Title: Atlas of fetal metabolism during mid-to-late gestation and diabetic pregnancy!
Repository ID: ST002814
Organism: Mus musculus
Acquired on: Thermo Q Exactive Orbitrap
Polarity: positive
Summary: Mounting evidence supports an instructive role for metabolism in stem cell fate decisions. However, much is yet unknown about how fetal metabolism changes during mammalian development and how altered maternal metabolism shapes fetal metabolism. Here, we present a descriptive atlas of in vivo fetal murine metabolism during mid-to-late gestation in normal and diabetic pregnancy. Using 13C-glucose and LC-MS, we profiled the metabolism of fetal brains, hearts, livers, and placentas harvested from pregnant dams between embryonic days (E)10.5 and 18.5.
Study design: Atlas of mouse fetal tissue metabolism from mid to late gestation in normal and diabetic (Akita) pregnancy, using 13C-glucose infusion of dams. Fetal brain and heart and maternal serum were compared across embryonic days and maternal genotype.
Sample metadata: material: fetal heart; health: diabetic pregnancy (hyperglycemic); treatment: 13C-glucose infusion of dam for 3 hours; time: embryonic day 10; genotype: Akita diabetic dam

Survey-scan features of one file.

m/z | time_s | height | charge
721.8102 | 1120 | 3.5e4 | -
250.9335 | 1120 | 3.2e4 | -
448.9075 | 1120 | 3.2e4 | -
430.8709 | 1120 | 3.0e4 | -
374.8655 | 1120 | 2.9e4 | -
330.8753 | 1120 | 2.4e4 | -
458.8733 | 1123 | 3.0e5 | -
144.9456 | 1123 | 1.5e5 | -
302.9253 | 1123 | 1.2e5 | -
144.8804 | 1123 | 1.0e5 | -
280.9435 | 1123 | 9.6e4 | -
144.9203 | 1123 | 9.5e4 | -
236.9538 | 1123 | 6.9e4 | -
364.8995 | 1123 | 5.4e4 | -
810.7745 | 1123 | 5.2e4 | -
637.8287 | 1123 | 5.0e4 | -
151.9711 | 1123 | 4.9e4 | -
690.8097 | 1123 | 4.7e4 | -
184.8523 | 1123 | 4.1e4 | -
566.8374 | 1123 | 3.8e4 | -
646.7567 | 1123 | 3.6e4 | -
270.8994 | 1123 | 3.4e4 | -
504.8362 | 1123 | 2.9e4 | -
595.8368 | 1123 | 2.8e4 | -
482.8545 | 1123 | 2.8e4 | -
342.9437 | 1123 | 2.7e4 | -
518.7843 | 1123 | 2.4e4 | -
257.9348 | 1123 | 2.1e4 | -
192.9643 | 1127 | 3.4e5 | -
580.8112 | 1127 | 2.1e5 | -
412.8213 | 1127 | 1.2e5 | -
144.9331 | 1127 | 1.1e5 | -
748.7754 | 1127 | 1.0e5 | -
726.7932 | 1127 | 9.9e4 | -
478.7929 | 1127 | 8.9e4 | -
686.7752 | 1127 | 7.7e4 | -
832.7577 | 1127 | 6.5e4 | -
916.7396 | 1127 | 5.0e4 | -
144.9348 | 1127 | 4.2e4 | -
144.9152 | 1127 | 4.0e4 | -
708.7560 | 1127 | 4.0e4 | -
624.7748 | 1127 | 3.9e4 | -
272.0320 | 1127 | 3.8e4 | -
228.0060 | 1127 | 3.4e4 | -
730.7392 | 1127 | 3.3e4 | -
622.8019 | 1127 | 3.3e4 | -
420.8528 | 1127 | 3.0e4 | -
191.9635 | 1127 | 2.9e4 | -
854.7381 | 1127 | 2.7e4 | -
938.7201 | 1127 | 2.3e4 | -
412.8470 | 1130 | 3.4e5 | 1
372.8286 | 1130 | 2.5e5 | -
390.8651 | 1130 | 1.9e5 | -
496.8291 | 1130 | 1.6e5 | -
474.8473 | 1130 | 1.6e5 | -
434.8290 | 1130 | 1.4e5 | -
664.7934 | 1130 | 1.4e5 | -
642.8115 | 1130 | 1.3e5 | -
518.8110 | 1130 | 1.2e5 | -
284.8752 | 1130 | 1.1e5 | -
456.8110 | 1130 | 9.8e4 | -
602.7932 | 1130 | 7.9e4 | -
111.9789 | 1130 | 7.6e4 | -
352.8444 | 1130 | 6.7e4 | -
512.8034 | 1130 | 5.8e4 | -
540.7932 | 1130 | 5.0e4 | -
658.7855 | 1130 | 4.9e4 | -
308.8807 | 1130 | 4.8e4 | -
764.7491 | 1130 | 4.6e4 | -
582.8096 | 1130 | 4.1e4 | -
742.7666 | 1130 | 3.9e4 | -
534.7846 | 1130 | 3.9e4 | -
374.8263 | 1130 | 3.5e4 | -
656.8059 | 1130 | 3.5e4 | -
227.9250 | 1130 | 3.2e4 | -
932.7132 | 1130 | 3.2e4 | -
160.9066 | 1130 | 3.1e4 | -
562.7749 | 1130 | 3.0e4 | -
258.9616 | 1130 | 2.7e4 | -
476.8457 | 1130 | 2.5e4 | -
666.7920 | 1130 | 2.3e4 | -
826.7473 | 1130 | 2.1e4 | -
78.9638 | 1130 | 2.1e4 | -
598.7840 | 1130 | 2.0e4 | -
414.8190 | 1130 | 2.0e4 | -
244.8830 | 1133 | 3.4e5 | -
306.8830 | 1133 | 2.8e5 | -
282.8386 | 1133 | 2.7e5 | -
224.9118 | 1133 | 2.2e5 | -
80.9542 | 1133 | 1.6e5 | -
144.9212 | 1133 | 1.4e5 | -
322.8310 | 1133 | 1.4e5 | -
574.8032 | 1133 | 1.3e5 | -
344.8388 | 1133 | 1.3e5 | -
366.8207 | 1133 | 1.2e5 | -
308.8551 | 1133 | 9.6e4 | -
144.9224 | 1133 | 9.4e4 | -
596.7851 | 1133 | 8.0e4 | -
79.9901 | 1133 | 7.3e4 | -
89.0689 | 1133 | 7.0e4 | -
284.8367 | 1133 | 6.6e4 | -
680.7669 | 1133 | 6.3e4 | -
322.8568 | 1133 | 6.2e4 | -
490.8214 | 1133 | 5.6e4 | -
246.8812 | 1133 | 4.8e4 | -
406.8389 | 1133 | 4.2e4 | -
124.9436 | 1133 | 4.0e4 | -
450.8030 | 1133 | 4.0e4 | -
848.7312 | 1133 | 3.8e4 | -
428.7956 | 1133 | 3.6e4 | -
702.7492 | 1133 | 3.6e4 | -
618.7669 | 1133 | 3.2e4 | -
472.7848 | 1133 | 3.2e4 | -
498.8275 | 1133 | 3.1e4 | -
494.7667 | 1133 | 3.0e4 | -
240.8856 | 1133 | 2.9e4 | -
612.7588 | 1133 | 2.6e4 | -
368.8187 | 1133 | 2.6e4 | -
144.9367 | 1133 | 2.5e4 | -
392.8629 | 1133 | 2.4e4 | -
786.7307 | 1133 | 2.4e4 | -
210.9362 | 1133 | 2.1e4 | -
226.9099 | 1133 | 2.0e4 | -
780.7219 | 1133 | 1.7e4 | -
216.8672 | 1137 | 1.7e5 | -
138.9191 | 1137 | 1.3e5 | -
144.9072 | 1137 | 1.3e5 | -
260.8568 | 1137 | 1.2e5 | -
144.9730 | 1137 | 1.1e5 | -
428.8209 | 1137 | 1.1e5 | -
178.8730 | 1137 | 8.1e4 | -
388.8024 | 1137 | 6.9e4 | -
218.8654 | 1137 | 4.2e4 | -
144.9508 | 1137 | 4.1e4 | -
590.7769 | 1137 | 3.6e4 | -
170.9438 | 1137 | 3.5e4 | -
160.8786 | 1137 | 3.4e4 | -
167.9448 | 1137 | 3.4e4 | -
324.8290 | 1137 | 3.4e4 | -
576.8017 | 1137 | 3.3e4 | -
140.9171 | 1137 | 3.3e4 | -
184.9855 | 1137 | 3.3e4 | -
160.9078 | 1137 | 3.0e4 | -
346.8367 | 1137 | 3.0e4 | -
222.9011 | 1137 | 2.9e4 | -
298.8124 | 1137 | 2.8e4 | -
144.9027 | 1137 | 2.6e4 | -
444.7944 | 1137 | 2.2e4 | -
164.8974 | 1137 | 2.2e4 | -
207.9373 | 1137 | 2.2e4 | -
324.8550 | 1137 | 2.2e4 | -
127.9526 | 1137 | 2.1e4 | -
360.8125 | 1137 | 2.0e4 | -
160.8463 | 1137 | 1.9e4 | -
136.9981 | 1137 | 1.9e4 | -
216.0658 | 1137 | 1.8e4 | -
421.1719 | 1137 | 1.7e4 | -
683.7700 | 1137 | 1.6e4 | -
144.9471 | 1140 | 1.6e5 | -
96.9280 | 1140 | 8.4e4 | -
243.9798 | 1140 | 3.6e4 | -
160.8942 | 1140 | 3.0e4 | -
130.9515 | 1140 | 2.8e4 | -
78.9485 | 1140 | 2.1e4 | -
228.9503 | 1140 | 1.4e4 | -
212.1305 | 1156 | 2.9e4 | -
198.9224 | 1156 | 2.0e4 | -
718.7226 | 1164 | 8.0e3 | -
674.7591 | 1167 | 7.0e3 | -
634.7405 | 1167 | 6.4e3 | -
712.7143 | 1171 | 9.5e3 | -
510.7408 | 1171 | 6.7e3 | -
324.8295 | 1171 | 6.7e3 | -
550.7582 | 1171 | 6.3e3 | -
734.6960 | 1171 | 5.9e3 | -
277.0939 | 1174 | 3.6e4 | -
232.0397 | 1174 | 2.5e4 | -
382.7948 | 1174 | 1.7e4 | -
606.7510 | 1174 | 1.5e4 | -
628.7326 | 1174 | 1.3e4 | -
460.7685 | 1174 | 9.5e3 | -
506.7952 | 1174 | 9.5e3 | -
404.7767 | 1174 | 9.0e3 | -
466.7771 | 1174 | 7.2e3 | -
728.6883 | 1174 | 7.0e3 | -
362.8104 | 1174 | 6.8e3 | -
796.6960 | 1174 | 6.4e3 | -
644.7070 | 1174 | 6.4e3 | -
592.7747 | 1174 | 6.0e3 | -
444.7700 | 1174 | 5.4e3 | -
198.0065 | 1174 | 5.3e3 | -
650.7138 | 1174 | 5.1e3 | -
250.0638 | 1174 | 4.8e3 | -
298.8125 | 1178 | 3.7e4 | -
288.0058 | 1178 | 2.5e4 | -
360.8126 | 1178 | 2.4e4 | -
444.7946 | 1178 | 1.8e4 | -
276.8307 | 1178 | 1.8e4 | -
338.8048 | 1178 | 1.2e4 | -
212.0699 | 1178 | 9.6e3 | -
338.8308 | 1178 | 9.5e3 | -
232.8413 | 1178 | 9.3e3 | -
528.7772 | 1178 | 8.7e3 | -
422.8128 | 1178 | 7.9e3 | -
446.7931 | 1178 | 6.9e3 | -
622.7249 | 1178 | 6.6e3 | -
544.7513 | 1178 | 6.6e3 | -
522.7696 | 1178 | 6.0e3 | -
376.7864 | 1178 | 6.0e3 | -
690.7311 | 1178 | 5.5e3 | -
384.7925 | 1178 | 5.1e3 | -
238.8744 | 1178 | 4.8e3 | -
300.8106 | 1181 | 9.4e3 | -
254.8643 | 1181 | 6.6e3 | -
250.0937 | 1181 | 4.7e3 | -
212.0637 | 1185 | 2.8e4 | -
238.8904 | 1185 | 1.9e4 | -
324.8555 | 1185 | 1.3e4 | -
218.8910 | 1185 | 1.2e4 | -
172.9190 | 1185 | 1.2e4 | -
340.8300 | 1185 | 1.2e4 | -
235.1167 | 1185 | 1.1e4 | -
218.1022 | 1185 | 1.1e4 | -
137.9800 | 1185 | 1.1e4 | -
194.8765 | 1185 | 9.2e3 | -
174.8956 | 1185 | 8.7e3 | -
320.8357 | 1185 | 8.6e3 | -
152.9198 | 1185 | 7.2e3 | -
316.8143 | 1185 | 7.1e3 | -
250.8427 | 1185 | 6.9e3 | -
274.8575 | 1185 | 6.8e3 | -
422.7764 | 1185 | 6.7e3 | -
360.8276 | 1185 | 6.6e3 | -
118.1004 | 1185 | 6.3e3 | -
212.8516 | 1185 | 6.1e3 | -
304.8617 | 1185 | 6.0e3 | -
426.7988 | 1185 | 6.0e3 | -
212.9112 | 1185 | 5.2e3 | -
371.9881 | 1185 | 5.2e3 | -
274.8251 | 1185 | 4.5e3 | -
212.0519 | 1188 | 1.7e4 | -
196.8775 | 1188 | 1.6e4 | -
258.8834 | 1188 | 1.4e4 | -
212.0747 | 1188 | 1.2e4 | -
516.8423 | 1188 | 8.5e3 | -
406.8016 | 1188 | 8.2e3 | -
259.1287 | 1188 | 5.4e3 | -
197.1529 | 1188 | 5.1e3 | -
157.9792 | 1188 | 5.1e3 | -
279.0922 | 1188 | 5.1e3 | -
180.1015 | 1188 | 4.6e3 | -
118.0819 | 1188 | 4.5e3 | -
234.8691 | 1192 | 1.8e4 | -
300.8404 | 1192 | 1.4e4 | -
153.9575 | 1192 | 9.7e3 | -
344.8537 | 1192 | 9.2e3 | -
258.8515 | 1192 | 8.3e3 | -
328.8811 | 1192 | 6.9e3 | -
312.0245 | 1192 | 6.5e3 | -
212.0591 | 1195 | 4.5e4 | -
209.0685 | 1195 | 3.9e4 | -
212.1745 | 1195 | 3.4e4 | -
222.9165 | 1195 | 2.6e4 | -
212.0098 | 1195 | 2.2e4 | -
142.0262 | 1195 | 1.4e4 | -
136.9460 | 1195 | 1.4e4 | -
212.1176 | 1195 | 1.2e4 | -
266.9062 | 1195 | 1.1e4 | -
200.9349 | 1195 | 9.7e3 | -
242.8775 | 1195 | 8.7e3 | -
244.9244 | 1195 | 7.9e3 | -
300.8934 | 1195 | 5.4e3 | -
234.9221 | 1195 | 5.2e3 | -
278.9115 | 1195 | 4.9e3 | -
182.9486 | 1195 | 4.9e3 | -
218.8952 | 1199 | 3.4e4 | -
180.9036 | 1199 | 2.8e4 | -
156.9451 | 1199 | 2.5e4 | -
202.9175 | 1199 | 2.5e4 | -
242.9095 | 1199 | 2.0e4 | -
158.9217 | 1199 | 2.0e4 | -
284.8663 | 1199 | 1.9e4 | -
178.9025 | 1199 | 1.8e4 | -
500.8681 | 1199 | 1.6e4 | -
219.9289 | 1199 | 1.1e4 | -
196.9376 | 1199 | 9.8e3 | -
390.8280 | 1199 | 9.5e3 | -
356.0144 | 1199 | 7.8e3 | -
374.8540 | 1199 | 7.1e3 | -
202.8854 | 1199 | 6.5e3 | -
204.9152 | 1199 | 6.0e3 | -
377.9957 | 1199 | 5.6e3 | -
101.0712 | 1199 | 5.6e3 | -
296.8844 | 1199 | 4.6e3 | -
212.1272 | 1206 | 4.8e4 | -
220.8959 | 1206 | 9.4e3 | -
116.1070 | 1206 | 4.8e3 | -
284.9194 | 1210 | 7.6e3 | -
424.0221 | 1210 | 7.1e3 | -
310.9114 | 1210 | 5.4e3 | -
137.0806 | 1213 | 7.3e3 | -
234.9171 | 1220 | 6.4e4 | -
212.1775 | 1220 | 4.1e4 | -
296.9171 | 1220 | 3.7e4 | -
318.8991 | 1220 | 2.3e4 | -
228.9503 | 1220 | 2.2e4 | -
274.9353 | 1220 | 2.0e4 | -
186.9115 | 1220 | 1.8e4 | -
380.8991 | 1220 | 1.6e4 | -
358.9174 | 1220 | 1.3e4 | -
526.8815 | 1220 | 1.0e4 | -
402.8812 | 1220 | 6.8e3 | -
266.8961 | 1220 | 6.7e3 | -
356.8967 | 1220 | 5.3e3 | -
252.9277 | 1220 | 4.7e3 | -
164.9297 | 1224 | 5.4e4 | -
206.9430 | 1224 | 3.5e4 | -
484.8938 | 1224 | 2.7e4 | -
250.9324 | 1224 | 1.9e4 | -
292.9071 | 1224 | 1.9e4 | -
184.9609 | 1224 | 1.7e4 | -
226.9036 | 1224 | 1.4e4 | -
204.9223 | 1224 | 9.0e3 | -
358.8783 | 1224 | 8.0e3 | -
398.8721 | 1224 | 5.7e3 | -
140.9712 | 1227 | 6.6e4 | -
280.9105 | 1227 | 1.0e4 | -
402.0143 | 1227 | 6.3e3 | -
228.9332 | 1227 | 5.2e3 | -
160.9296 | 1231 | 5.5e3 | -
161.9984 | 1231 | 5.1e3 | -
202.9212 | 1235 | 7.4e4 | -
142.9478 | 1235 | 6.5e4 | -
186.9436 | 1235 | 5.9e4 | 1
212.0629 | 1235 | 4.4e4 | -
226.9358 | 1235 | 3.8e4 | -
120.9722 | 1235 | 3.8e4 | -
268.8924 | 1235 | 3.3e4 | -
180.9636 | 1235 | 2.6e4 | -
264.9329 | 1235 | 1.0e4 | -
212.1204 | 1235 | 8.5e3 | -
312.9060 | 1235 | 7.8e3 | -
212.9351 | 1235 | 7.0e3 | -
244.9018 | 1235 | 6.8e3 | -
300.9096 | 1235 | 6.7e3 | -
298.9208 | 1235 | 5.8e3 | -
175.1186 | 1235 | 5.3e3 | -
380.0200 | 1235 | 5.1e3 | -
99.0555 | 1235 | 4.9e3 | -
252.0243 | 1235 | 4.8e3 | -
238.8980 | 1238 | 8.6e3 | -
240.9425 | 1238 | 6.2e3 | -
260.8792 | 1238 | 5.5e3 | -
266.9216 | 1238 | 4.8e3 | -
242.9987 | 1242 | 7.1e3 | -
124.0410 | 1242 | 6.2e3 | -
122.9697 | 1242 | 5.4e3 | -
198.9613 | 1245 | 1.3e4 | -
239.9316 | 1245 | 1.1e4 | -
220.9366 | 1245 | 6.5e3 | -
334.0475 | 1245 | 5.7e3 | -
240.9181 | 1245 | 5.5e3 | -
118.0503 | 1245 | 4.8e3 | -
203.9553 | 1249 | 3.6e4 | -
136.9495 | 1249 | 2.4e4 | -
212.1170 | 1249 | 1.5e4 | -
362.8966 | 1249 | 1.1e4 | -
306.9275 | 1249 | 8.7e3 | -
278.9270 | 1249 | 7.5e3 | -
281.9446 | 1249 | 6.8e3 | -
102.0132 | 1249 | 6.4e3 | -
121.9730 | 1249 | 5.1e3 | -
118.1201 | 1249 | 4.7e3 | -
223.9536 | 1253 | 1.1e4 | -
328.9092 | 1253 | 8.0e3 | -
147.1125 | 1253 | 4.7e3 | -
222.9202 | 1256 | 8.5e3 | -
162.0702 | 1256 | 7.2e3 | -
139.0750 | 1256 | 5.3e3 | -
212.0594 | 1260 | 5.9e4 | 1
218.9480 | 1260 | 3.0e4 | -
200.9503 | 1260 | 9.3e3 | -
212.0720 | 1263 | 1.6e4 | -
212.1142 | 1263 | 1.4e4 | -
212.0471 | 1263 | 1.1e4 | -
171.0880 | 1263 | 5.4e3 | -
212.0113 | 1267 | 4.3e4 | -
212.1050 | 1270 | 5.7e4 | -
406.8862 | 1270 | 8.0e3 | -
124.0410 | 1270 | 7.0e3 | -
148.0964 | 1270 | 6.6e3 | -
180.0862 | 1270 | 5.7e3 | -
270.1802 | 1270 | 5.0e3 | -
343.8938 | 1270 | 4.7e3 | -
118.0907 | 1270 | 4.7e3 | -
234.0891 | 1270 | 4.6e3 | -
244.9398 | 1270 | 4.5e3 | -
143.0393 | 1274 | 1.0e5 | -
212.1755 | 1274 | 5.0e4 | -
120.0236 | 1274 | 1.3e4 | -
